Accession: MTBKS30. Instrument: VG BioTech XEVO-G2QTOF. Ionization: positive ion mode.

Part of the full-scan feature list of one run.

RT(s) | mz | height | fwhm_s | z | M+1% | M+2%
339 | 454.257 | 1.9e2 | 4 | - | - | -
339 | 674.207 | 1.3e2 | 4 | - | - | -
339 | 509.172 | 3.1e2 | 1 | - | - | -
339 | 130.968 | 1.6e2 | 1 | - | - | -
339 | 1290.819 | 1.3e2 | 3 | - | - | -
339 | 139.987 | 1.3e2 | 4 | - | - | -
339 | 202.950 | 1.1e2 | 2 | - | - | -
339 | 1290.511 | 1.5e2 | 3 | - | - | -
339 | 111.524 | 1.4e2 | 4 | - | - | -
340 | 609.166 | 1.9e2 | 2 | - | - | -
340 | 199.991 | 1.2e2 | 3 | - | - | -
340 | 1289.504 | 1.9e2 | 3 | 3 | 152 | -
340 | 183.135 | 1.8e2 | 7 | - | - | -
340 | 549.155 | 1.7e2 | 1 | - | - | -
340 | 142.120 | 1.6e2 | 1 | - | - | -
340 | 227.164 | 1.2e2 | 2 | - | - | -
340 | 197.122 | 1.1e2 | 9 | - | - | -
340 | 438.238 | 1.2e2 | 5 | - | - | -
341 | 463.172 | 1.4e2 | 5 | - | - | -
341 | 171.136 | 1.3e2 | 7 | - | - | -
341 | 90.503 | 1.5e2 | 6 | - | - | -
341 | 705.133 | 1.4e2 | 4 | - | - | -
341 | 539.187 | 1.3e2 | 4 | - | - | -
341 | 589.135 | 1.2e2 | 6 | - | - | -
343 | 544.221 | 3.7e2 | 4 | - | - | -
343 | 565.148 | 3.4e2 | 4 | - | - | -
343 | 545.215 | 3.1e2 | 4 | - | - | -
343 | 312.574 | 1.9e2 | 4 | - | - | -
343 | 714.353 | 1.3e2 | 5 | - | - | -
343 | 99.079 | 1.1e2 | 6 | - | - | -
343 | 493.179 | 3.3e2 | 3 | - | - | -
343 | 333.087 | 2.2e2 | 5 | - | - | -
343 | 209.153 | 1.5e2 | 6 | - | - | -
343 | 125.097 | 1.5e2 | 7 | - | - | -
343 | 544.236 | 1.5e2 | 4 | - | - | -
343 | 157.125 | 1.1e2 | 6 | - | - | -
344 | 528.174 | 1.9e2 | 4 | - | - | -
344 | 595.193 | 2.6e2 | 4 | - | - | -
344 | 639.176 | 1.6e2 | 4 | - | - | -
344 | 157.120 | 1.4e2 | 11 | - | - | -
